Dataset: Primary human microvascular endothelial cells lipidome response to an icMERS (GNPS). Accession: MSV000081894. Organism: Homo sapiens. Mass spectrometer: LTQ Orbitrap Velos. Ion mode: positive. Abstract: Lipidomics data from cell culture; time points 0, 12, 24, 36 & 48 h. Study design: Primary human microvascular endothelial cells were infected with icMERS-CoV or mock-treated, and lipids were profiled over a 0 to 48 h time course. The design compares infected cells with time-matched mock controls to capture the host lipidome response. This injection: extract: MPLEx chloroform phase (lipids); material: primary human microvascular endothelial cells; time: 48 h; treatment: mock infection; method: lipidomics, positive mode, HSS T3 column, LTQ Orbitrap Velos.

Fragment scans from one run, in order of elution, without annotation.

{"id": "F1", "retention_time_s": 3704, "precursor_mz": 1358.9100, "productMz": [775.754, 774.727, 1177.080, 1258.131, 1341.302, 632.758, 790.949, 1313.147, 762.799, 1156.849, 815.116, 1327.979, 1175.975, 994.880], "h": [1000, 969, 762, 409, 374, 371, 340, 218, 214, 206, 185, 185, 175, 170]}

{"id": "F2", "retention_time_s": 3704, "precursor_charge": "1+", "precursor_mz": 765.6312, "productMz": [368.405, 481.375, 691.648, 369.383, 690.664, 482.398, 569.516, 568.540, 198.140, 316.219, 450.419, 748.775, 625.736, 311.327], "h": [1000, 749, 593, 512, 495, 485, 256, 255, 130, 127, 98, 91, 90, 80]}

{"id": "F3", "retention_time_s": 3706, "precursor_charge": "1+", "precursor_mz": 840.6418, "productMz": [655.625, 184.082, 470.563, 822.824, 781.694, 780.700, 742.682], "h": [1000, 536, 169, 60, 54, 29, 20]}

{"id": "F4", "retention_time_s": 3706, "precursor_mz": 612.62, "productMz": [594.697, 566.632, 324.391, 552.627, 538.563, 296.351, 468.494, 426.442, 524.555, 352.425, 510.550, 482.554, 454.502, 550.629], "h": [1000, 187, 170, 161, 128, 123, 116, 113, 98, 93, 82, 76, 75, 66]}

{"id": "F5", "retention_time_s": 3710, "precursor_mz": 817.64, "productMz": [184.035, 632.666, 185.066, 799.814, 186.167, 631.697], "h": [1000, 257, 203, 83, 48, 29]}

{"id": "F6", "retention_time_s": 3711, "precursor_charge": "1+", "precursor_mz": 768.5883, "productMz": [392.327, 378.303, 377.323, 750.650, 391.420, 627.607, 406.333, 184.079, 364.365, 709.615, 363.318, 751.391, 379.082], "h": [1000, 565, 305, 273, 236, 202, 88, 34, 28, 25, 22, 22, 21]}

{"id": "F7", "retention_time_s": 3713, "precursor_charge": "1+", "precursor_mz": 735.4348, "productMz": [379.363, 718.297, 361.357, 321.997, 184.058, 716.834, 379.978, 594.712], "h": [1000, 568, 348, 273, 155, 62, 27, 25]}

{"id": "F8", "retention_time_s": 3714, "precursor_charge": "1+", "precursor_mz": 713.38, "productMz": [696.461, 337.348, 695.721, 339.380, 338.395, 676.859, 677.838, 694.799, 440.373, 319.388, 342.058, 657.660, 668.481, 340.077], "h": [1000, 616, 522, 400, 227, 225, 202, 198, 130, 128, 120, 104, 85, 85]}

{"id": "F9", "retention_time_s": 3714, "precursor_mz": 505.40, "productMz": [487.530, 486.834, 469.422, 151.155, 488.500, 137.178, 193.126, 449.279, 109.058, 127.103, 421.383, 111.134, 447.386, 309.308], "h": [1000, 103, 96, 95, 85, 76, 73, 61, 56, 49, 46, 42, 38, 34]}

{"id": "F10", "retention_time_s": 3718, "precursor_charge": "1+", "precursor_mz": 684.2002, "productMz": [341.017, 359.028, 355.069, 221.084, 429.088, 149.045, 225.043, 281.051, 285.009, 400.984, 239.094, 299.061, 266.998, 207.032], "h": [1000, 763, 675, 450, 397, 278, 272, 190, 178, 160, 137, 124, 93, 92]}

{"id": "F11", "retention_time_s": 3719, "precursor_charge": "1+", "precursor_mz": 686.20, "productMz": [341.017, 343.015, 361.025, 221.084, 359.028, 357.067, 355.069, 431.086, 342.017, 149.045, 225.043, 360.028, 356.070, 429.087], "h": [1000, 988, 790, 713, 701, 669, 632, 551, 544, 488, 429, 396, 333, 254]}

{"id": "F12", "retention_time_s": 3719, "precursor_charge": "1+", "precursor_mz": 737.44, "productMz": [720.248, 379.417, 381.440, 380.391, 361.329, 322.123, 362.400, 323.980, 323.102, 718.726, 613.673, 681.598, 720.880, 368.724], "h": [1000, 765, 620, 373, 244, 178, 147, 131, 109, 73, 42, 36, 35, 31]}

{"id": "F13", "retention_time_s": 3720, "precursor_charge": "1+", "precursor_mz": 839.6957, "productMz": [184.066, 469.555, 468.565, 821.734, 470.531, 780.623, 654.602, 779.667, 656.637, 371.416, 370.395], "h": [1000, 718, 464, 292, 221, 176, 113, 49, 31, 30, 23]}

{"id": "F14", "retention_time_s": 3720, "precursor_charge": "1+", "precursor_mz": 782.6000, "productMz": [393.335, 184.073, 95.085, 292.299, 109.101, 121.101, 323.349, 91.054, 322.345, 93.069, 119.085, 105.069, 133.101, 390.276], "h": [1000, 657, 528, 351, 296, 294, 273, 256, 248, 240, 240, 198, 196, 193]}

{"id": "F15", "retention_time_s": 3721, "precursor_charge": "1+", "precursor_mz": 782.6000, "productMz": [390.291, 641.622, 421.377, 420.415, 393.350, 764.686, 422.338, 444.331, 362.302, 392.342, 361.273, 418.338, 763.893, 363.309], "h": [1000, 676, 647, 399, 365, 365, 331, 142, 125, 88, 73, 63, 61, 61]}

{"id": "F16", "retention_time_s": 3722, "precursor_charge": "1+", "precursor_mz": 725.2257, "productMz": [707.653, 364.272, 669.575, 708.357, 365.231, 706.683, 351.300, 361.221, 668.623, 666.342, 667.601, 362.276, 333.392, 451.386], "h": [1000, 803, 792, 568, 478, 398, 344, 232, 205, 181, 119, 102, 100, 87]}

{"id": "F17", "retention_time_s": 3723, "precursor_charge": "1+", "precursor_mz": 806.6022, "productMz": [361.273, 446.338, 387.288, 348.362, 415.320, 203.179, 119.085, 133.101, 95.085, 91.054, 93.069, 121.101, 129.054, 105.069], "h": [1000, 475, 330, 224, 201, 196, 178, 146, 129, 128, 121, 117, 112, 108]}

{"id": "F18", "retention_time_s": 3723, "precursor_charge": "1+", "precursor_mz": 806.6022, "productMz": [446.315, 788.616, 361.259, 420.305, 392.290, 665.580, 387.265, 415.327, 446.943], "h": [1000, 173, 157, 151, 130, 69, 56, 54, 36]}

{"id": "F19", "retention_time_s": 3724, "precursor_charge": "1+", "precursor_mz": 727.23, "productMz": [709.778, 708.655, 670.621, 388.401, 596.861, 625.732, 475.313, 669.575, 710.865, 671.613, 419.307, 363.249, 365.228, 695.592], "h": [1000, 580, 503, 475, 418, 288, 281, 263, 257, 251, 231, 223, 221, 220]}

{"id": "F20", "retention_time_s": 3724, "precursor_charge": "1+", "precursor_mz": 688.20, "productMz": [343.014, 361.025, 357.067, 221.084, 149.044, 344.014, 345.012, 342.017, 363.023, 362.026, 341.016, 431.087, 223.080, 433.085], "h": [1000, 736, 671, 430, 414, 397, 385, 342, 338, 336, 330, 318, 299, 292]}

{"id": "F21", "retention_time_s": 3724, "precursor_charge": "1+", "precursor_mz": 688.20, "productMz": [431.146, 433.102, 432.131, 430.114, 357.100, 429.137, 359.104, 343.037, 283.293, 671.701, 358.100, 356.090, 345.061, 342.069], "h": [1000, 853, 573, 243, 221, 160, 111, 109, 93, 77, 77, 62, 61, 57]}

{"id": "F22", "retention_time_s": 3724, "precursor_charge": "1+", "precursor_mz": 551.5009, "productMz": [495.312, 239.255, 533.632, 534.594, 123.114, 532.681, 221.237, 137.123, 211.173, 267.220, 496.273], "h": [1000, 865, 269, 247, 103, 102, 102, 80, 60, 51, 41]}

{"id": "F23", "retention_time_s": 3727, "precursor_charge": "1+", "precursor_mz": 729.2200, "productMz": [711.779, 710.834, 673.489, 693.529, 671.620, 612.639, 712.580, 669.831, 683.779, 391.452, 456.331, 390.280, 559.713, 670.755], "h": [1000, 416, 272, 257, 213, 212, 207, 174, 145, 116, 101, 99, 97, 89]}

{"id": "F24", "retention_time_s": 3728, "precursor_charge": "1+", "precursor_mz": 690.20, "productMz": [634.458, 433.068, 435.062, 633.446, 432.079, 434.058, 431.114, 359.068, 672.648, 357.085, 358.094, 671.647, 345.027, 673.670], "h": [1000, 687, 328, 320, 294, 287, 255, 114, 110, 84, 75, 71, 65, 50]}

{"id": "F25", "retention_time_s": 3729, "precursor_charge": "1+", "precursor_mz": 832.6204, "productMz": [446.313, 472.330, 387.282, 814.698, 418.294, 691.627, 444.343, 446.987, 361.291], "h": [1000, 259, 244, 179, 72, 64, 52, 32, 31]}

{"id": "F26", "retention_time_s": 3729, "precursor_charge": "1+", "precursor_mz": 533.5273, "productMz": [109.101, 123.117, 113.059, 137.132, 151.148, 533.523, 95.085, 155.106, 97.101, 137.096, 111.116, 127.075, 123.080, 151.111], "h": [1000, 949, 770, 739, 649, 593, 579, 445, 395, 361, 345, 303, 275, 273]}

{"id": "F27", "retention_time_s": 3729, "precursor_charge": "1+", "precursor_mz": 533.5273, "productMz": [515.547, 309.294, 365.314, 323.284, 407.368, 393.318, 379.334, 351.300, 281.231, 449.428, 267.220, 295.234, 477.409, 337.314], "h": [1000, 215, 208, 202, 192, 190, 187, 187, 182, 166, 157, 155, 152, 152]}

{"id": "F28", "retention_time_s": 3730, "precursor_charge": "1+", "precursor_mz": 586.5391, "productMz": [568.601, 469.548, 569.504, 408.416, 523.603, 551.544, 313.286, 264.227, 468.567, 530.535, 357.334, 567.512, 550.657, 285.305], "h": [1000, 870, 370, 314, 269, 227, 208, 145, 143, 96, 78, 66, 58, 53]}

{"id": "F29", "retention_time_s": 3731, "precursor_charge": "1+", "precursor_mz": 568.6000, "productMz": [568.600, 300.325, 268.271, 267.268, 301.329, 550.591, 296.331, 312.326, 97.101, 269.274, 111.116, 328.357, 272.294], "h": [1000, 378, 49, 43, 25, 21, 21, 17, 14, 12, 11, 11, 9]}

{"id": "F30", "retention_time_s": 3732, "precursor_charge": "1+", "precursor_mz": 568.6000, "productMz": [268.295, 267.317, 550.631, 301.340, 549.656, 551.570, 269.299, 328.408, 296.335], "h": [1000, 947, 509, 426, 208, 190, 168, 166, 93]}

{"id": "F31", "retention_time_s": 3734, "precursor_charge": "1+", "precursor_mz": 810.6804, "productMz": [792.734, 751.668, 630.664, 669.694, 750.700, 184.069, 648.653, 468.556, 793.800, 668.705, 627.721, 752.675, 440.533], "h": [1000, 298, 214, 155, 153, 143, 77, 46, 32, 28, 28, 27, 21]}

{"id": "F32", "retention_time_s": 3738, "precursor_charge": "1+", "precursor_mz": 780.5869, "productMz": [420.364, 392.293, 361.303, 762.682, 389.356, 639.642, 421.011, 390.312], "h": [1000, 324, 205, 191, 108, 43, 26, 22]}

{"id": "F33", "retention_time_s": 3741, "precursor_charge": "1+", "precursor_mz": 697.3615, "productMz": [323.291, 680.342, 679.707, 339.989, 641.516, 311.283, 305.364, 678.753, 566.644, 312.316, 639.660, 640.618, 580.736, 661.711], "h": [1000, 868, 462, 303, 296, 276, 192, 168, 102, 74, 51, 38, 37, 23]}

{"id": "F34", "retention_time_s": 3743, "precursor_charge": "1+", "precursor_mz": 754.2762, "productMz": [392.345, 364.286, 736.759, 391.372, 613.759, 735.837, 384.404, 363.352, 697.783, 393.362, 711.673, 390.393, 710.704, 698.628], "h": [1000, 643, 600, 303, 254, 249, 214, 209, 116, 114, 103, 81, 81, 72]}

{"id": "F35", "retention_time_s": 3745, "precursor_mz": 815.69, "productMz": [184.054, 797.717, 185.019, 630.612, 186.078], "h": [1000, 229, 179, 125, 48]}

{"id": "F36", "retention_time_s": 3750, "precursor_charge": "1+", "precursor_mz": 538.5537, "productMz": [503.535, 521.551, 520.639, 239.280, 485.482, 267.285, 167.141, 123.083, 504.505, 191.179, 505.161], "h": [1000, 382, 258, 119, 115, 112, 62, 44, 30, 25, 22]}

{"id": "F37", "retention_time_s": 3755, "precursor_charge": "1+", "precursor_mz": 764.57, "productMz": [491.393, 579.603, 467.416, 575.589, 184.071, 746.783, 255.233, 747.810, 256.270, 745.806, 729.638, 294.294, 493.498, 185.092], "h": [1000, 922, 599, 414, 385, 257, 229, 224, 149, 113, 99, 93, 92, 79]}

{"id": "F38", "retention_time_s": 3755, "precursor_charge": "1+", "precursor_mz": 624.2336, "productMz": [221.084, 225.042, 295.102, 149.044, 239.094, 281.050, 207.032, 299.061, 147.065, 369.121, 355.069, 167.055, 313.112, 209.011], "h": [1000, 576, 363, 355, 316, 298, 204, 204, 109, 105, 66, 46, 40, 39]}

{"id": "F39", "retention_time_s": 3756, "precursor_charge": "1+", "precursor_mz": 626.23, "productMz": [221.084, 225.042, 149.044, 223.080, 239.094, 222.085, 295.102, 227.039, 281.050, 297.100, 207.032, 283.048, 299.061, 226.043], "h": [1000, 632, 452, 385, 317, 286, 256, 248, 237, 201, 199, 182, 161, 160]}

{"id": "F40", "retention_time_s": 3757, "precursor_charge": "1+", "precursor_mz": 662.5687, "productMz": [645.653, 341.359, 627.625, 644.975, 287.249, 361.299, 269.232], "h": [1000, 863, 172, 137, 130, 100, 50]}

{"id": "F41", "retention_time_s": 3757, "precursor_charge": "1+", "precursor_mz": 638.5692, "productMz": [620.628, 283.263, 310.310, 311.291, 311.315, 372.365, 424.413, 371.362, 353.352, 339.289, 296.331, 323.328, 354.358, 355.338], "h": [1000, 991, 976, 945, 782, 739, 662, 606, 423, 361, 297, 248, 244, 222]}

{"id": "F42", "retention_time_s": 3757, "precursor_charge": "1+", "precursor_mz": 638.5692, "productMz": [339.285, 620.625, 621.541, 603.645, 354.387, 353.367, 311.265, 283.293, 424.397, 382.956, 372.405, 580.590, 582.402, 339.917], "h": [1000, 922, 769, 543, 107, 101, 87, 63, 62, 52, 30, 25, 24, 24]}

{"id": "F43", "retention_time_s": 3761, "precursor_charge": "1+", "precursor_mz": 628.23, "productMz": [611.086, 341.297, 371.141, 297.103, 223.062, 221.139, 372.150, 373.085, 447.235, 296.133, 298.087, 295.219, 222.064, 571.480], "h": [1000, 339, 235, 230, 228, 158, 132, 129, 110, 109, 100, 99, 96, 92]}

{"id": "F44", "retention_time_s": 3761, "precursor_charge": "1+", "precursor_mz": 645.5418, "productMz": [287.236, 341.304, 269.226, 203.179, 189.163, 259.241, 361.273, 175.148, 185.132, 171.116, 133.101, 95.085, 109.101, 119.085], "h": [1000, 665, 496, 392, 236, 209, 153, 141, 96, 89, 87, 86, 86, 84]}

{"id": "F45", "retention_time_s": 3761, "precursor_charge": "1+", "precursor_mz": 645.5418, "productMz": [287.238, 341.282, 627.572, 269.219, 361.244, 203.171, 189.135, 259.229, 245.262, 343.319, 175.147, 628.496], "h": [1000, 786, 768, 251, 205, 123, 65, 61, 28, 25, 24, 21]}

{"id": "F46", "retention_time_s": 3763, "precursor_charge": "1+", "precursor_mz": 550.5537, "productMz": [533.593, 532.673, 495.380, 284.338, 494.586, 515.652, 514.612, 270.275, 350.425, 522.679, 518.712, 239.210, 282.320, 268.329], "h": [1000, 449, 210, 183, 151, 49, 43, 38, 33, 32, 31, 27, 26, 26]}

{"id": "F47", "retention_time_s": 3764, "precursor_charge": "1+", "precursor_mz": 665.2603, "productMz": [609.449, 608.511, 648.586, 647.656, 553.338, 646.648, 607.491, 630.627, 343.366, 342.358, 552.333, 341.272, 381.409, 309.296], "h": [1000, 398, 224, 145, 95, 92, 59, 57, 49, 49, 40, 38, 32, 21]}

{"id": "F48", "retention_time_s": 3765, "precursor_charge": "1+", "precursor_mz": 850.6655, "productMz": [184.033, 709.705, 791.726, 790.756, 832.928, 564.566, 667.720], "h": [1000, 746, 172, 58, 30, 25, 20]}

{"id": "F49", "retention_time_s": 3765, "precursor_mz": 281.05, "productMz": [281.050, 265.019, 150.027, 149.024], "h": [1000, 21, 8, 6]}

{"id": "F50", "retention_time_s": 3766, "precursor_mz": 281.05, "productMz": [207.085, 263.222, 206.224, 205.064, 151.115, 149.022, 150.046, 123.148, 264.288, 179.158, 225.161, 252.941, 137.047, 210.163], "h": [1000, 642, 484, 269, 155, 134, 126, 107, 83, 62, 57, 55, 42, 33]}

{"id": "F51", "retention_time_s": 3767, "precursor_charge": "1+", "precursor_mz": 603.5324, "productMz": [585.609, 265.272, 584.619, 264.298, 236.212, 339.402, 529.552, 321.269, 247.252, 547.519, 237.215, 573.607, 572.594, 545.605], "h": [1000, 704, 572, 342, 234, 185, 148, 145, 128, 97, 92, 91, 77, 74]}

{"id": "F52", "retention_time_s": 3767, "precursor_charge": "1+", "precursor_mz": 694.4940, "productMz": [356.388, 323.329, 311.293, 309.278, 634.677, 620.674, 111.117, 184.073, 662.788, 352.391, 559.946, 323.010, 646.175, 390.402], "h": [1000, 812, 675, 586, 585, 497, 295, 289, 218, 217, 190, 173, 167, 162]}

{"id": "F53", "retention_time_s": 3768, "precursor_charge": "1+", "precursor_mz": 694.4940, "productMz": [676.696, 677.672, 675.811, 634.797, 659.715, 639.610, 636.810, 638.676, 309.283, 323.400, 620.700, 662.733, 307.379, 637.913], "h": [1000, 673, 252, 247, 205, 179, 158, 155, 141, 139, 137, 85, 84, 76]}

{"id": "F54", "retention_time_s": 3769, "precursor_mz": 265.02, "productMz": [265.019, 247.241, 248.988, 95.085, 249.992, 109.101, 135.118, 121.100, 111.079], "h": [1000, 10, 9, 9, 7, 7, 6, 6, 5]}

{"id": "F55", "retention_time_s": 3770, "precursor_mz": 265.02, "productMz": [247.245, 206.198, 205.225, 95.121, 219.172, 153.115, 191.247, 229.248, 209.219, 207.251, 137.121, 223.012, 121.112, 109.116], "h": [1000, 201, 80, 62, 58, 58, 55, 52, 51, 50, 47, 46, 44, 40]}

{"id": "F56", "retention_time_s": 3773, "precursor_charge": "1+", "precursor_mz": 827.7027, "productMz": [184.036, 810.728, 185.046, 687.705, 643.555, 785.606], "h": [1000, 275, 154, 130, 49, 46]}

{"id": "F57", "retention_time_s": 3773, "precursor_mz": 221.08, "productMz": [203.206, 165.200, 179.214, 207.197, 164.181, 205.137, 211.165], "h": [1000, 659, 211, 149, 106, 87, 57]}

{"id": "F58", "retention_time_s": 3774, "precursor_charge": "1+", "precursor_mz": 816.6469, "productMz": [184.039, 632.602, 185.034, 799.762, 757.737, 186.069, 631.634, 758.749], "h": [1000, 284, 155, 86, 24, 24, 23, 20]}

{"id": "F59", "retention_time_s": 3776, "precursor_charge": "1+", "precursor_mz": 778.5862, "productMz": [392.274, 760.719, 743.770, 390.348, 418.378, 637.662, 761.649, 654.753, 593.668, 387.321, 759.972, 718.755, 389.357, 735.619], "h": [1000, 759, 394, 381, 325, 323, 309, 271, 234, 231, 203, 184, 182, 175]}

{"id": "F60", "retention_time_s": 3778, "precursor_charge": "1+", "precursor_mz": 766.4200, "productMz": [184.073, 294.314, 295.318, 340.322, 264.267, 296.320, 754.639, 132.987, 190.018], "h": [1000, 366, 312, 85, 37, 29, 25, 21, 21]}
